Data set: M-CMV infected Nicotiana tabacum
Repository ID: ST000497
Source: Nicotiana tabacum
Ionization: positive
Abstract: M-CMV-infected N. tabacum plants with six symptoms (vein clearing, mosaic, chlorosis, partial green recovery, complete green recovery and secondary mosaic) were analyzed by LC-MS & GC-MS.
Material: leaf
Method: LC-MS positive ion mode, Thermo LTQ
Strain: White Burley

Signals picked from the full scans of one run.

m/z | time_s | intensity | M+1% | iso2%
306.1 | 238 | 1.8e4 | - | -
132.1 | 238 | 1.3e4 | - | -
440.5 | 238 | 1.2e4 | - | -
359.3 | 238 | 1.2e4 | - | -
354.4 | 238 | 1.1e4 | - | -
524.4 | 238 | 1.0e4 | - | -
307.2 | 238 | 9.5e3 | - | -
350.3 | 238 | 9.1e3 | - | -
489.3 | 238 | 2.7e4 | 46 | 26
523.5 | 238 | 1.4e4 | - | -
218.1 | 239 | 2.4e4 | - | -
777.3 | 239 | 1.8e4 | - | -
303.4 | 240 | 4.8e4 | - | -
320.1 | 240 | 4.3e4 | 31 | -
603.2 | 240 | 3.7e4 | - | -
604.4 | 240 | 3.0e4 | - | -
605.1 | 240 | 1.9e4 | - | -
682.5 | 240 | 1.1e4 | - | -
611.4 | 240 | 1.0e4 | - | -
518.5 | 240 | 9.8e3 | - | -
318.3 | 240 | 3.4e4 | - | -
602.3 | 240 | 2.7e4 | - | -
323.4 | 240 | 2.7e4 | - | -
262.2 | 240 | 2.5e4 | - | -
604.1 | 240 | 2.4e4 | - | -
479.4 | 240 | 1.6e4 | - | -
401.2 | 240 | 1.4e4 | - | -
387.3 | 240 | 1.3e4 | - | -
601.3 | 240 | 1.2e4 | - | -
623.4 | 240 | 1.1e4 | - | -
394.3 | 240 | 1.1e4 | - | -
386.3 | 240 | 1.1e4 | - | -
265.2 | 240 | 1.1e4 | - | -
295.9 | 240 | 1.1e4 | - | -
837.3 | 240 | 9.6e3 | - | -
172.1 | 241 | 5.2e4 | - | -
227.2 | 241 | 4.4e4 | - | -
173.1 | 241 | 3.4e4 | - | -
222.0 | 241 | 3.3e4 | - | -
264.2 | 241 | 3.1e4 | - | -
242.2 | 241 | 1.2e4 | - | -
381.4 | 241 | 3.2e4 | - | -
226.2 | 241 | 1.7e4 | - | -
454.4 | 241 | 1.6e4 | - | -
511.5 | 241 | 1.4e4 | 49 | -
840.5 | 241 | 1.1e4 | - | -
248.2 | 241 | 1.1e4 | - | -
287.2 | 242 | 5.6e4 | - | -
224.2 | 242 | 3.9e4 | - | -
225.2 | 242 | 3.9e4 | - | -
413.4 | 242 | 3.7e4 | - | -
346.2 | 242 | 3.3e4 | - | -
247.2 | 242 | 2.0e4 | - | -
408.3 | 242 | 1.9e4 | - | -
414.5 | 242 | 1.9e4 | - | -
347.3 | 242 | 1.3e4 | - | -
452.2 | 242 | 1.3e4 | - | -
366.4 | 242 | 1.2e4 | - | -
455.4 | 242 | 1.1e4 | - | -
308.2 | 242 | 3.9e4 | - | -
246.2 | 242 | 2.6e4 | - | -
147.1 | 242 | 1.9e4 | - | -
351.3 | 242 | 1.0e4 | - | -
498.5 | 242 | 9.5e3 | - | -
230.2 | 243 | 1.5e4 | - | -
313.3 | 243 | 1.3e4 | - | -
418.4 | 243 | 8.9e3 | - | -
476.3 | 243 | 1.6e4 | - | -
373.3 | 244 | 3.3e4 | - | -
475.7 | 244 | 2.0e4 | - | -
368.3 | 244 | 1.7e4 | - | -
514.3 | 244 | 1.1e4 | - | -
503.5 | 244 | 9.5e3 | - | -
845.5 | 244 | 5.1e4 | 67 | 26
547.7 | 244 | 4.1e4 | - | -
548.4 | 244 | 4.0e4 | - | -
549.3 | 244 | 2.4e4 | 42 | -
844.8 | 244 | 2.4e4 | - | -
805.4 | 244 | 2.3e4 | 47 | -
700.2 | 244 | 2.2e4 | 35 | 16
519.4 | 244 | 2.2e4 | - | -
553.5 | 244 | 1.8e4 | - | -
531.4 | 244 | 1.8e4 | - | -
554.5 | 244 | 1.4e4 | - | -
879.5 | 244 | 1.2e4 | - | -
867.5 | 244 | 1.2e4 | 50 | -
876.3 | 244 | 1.1e4 | - | -
532.3 | 244 | 1.1e4 | - | -
807.4 | 244 | 9.8e3 | 65 | -
598.3 | 244 | 9.2e3 | - | -
192.1 | 244 | 1.9e4 | - | -
539.4 | 244 | 1.2e4 | - | -
534.2 | 244 | 1.1e4 | - | -
339.3 | 244 | 9.3e3 | - | -
404.5 | 245 | 3.8e4 | - | -
294.2 | 245 | 2.1e4 | - | -
405.5 | 245 | 1.8e4 | 44 | -
411.3 | 245 | 1.2e4 | - | -
644.5 | 245 | 1.1e4 | - | -
365.3 | 245 | 1.5e4 | - | -
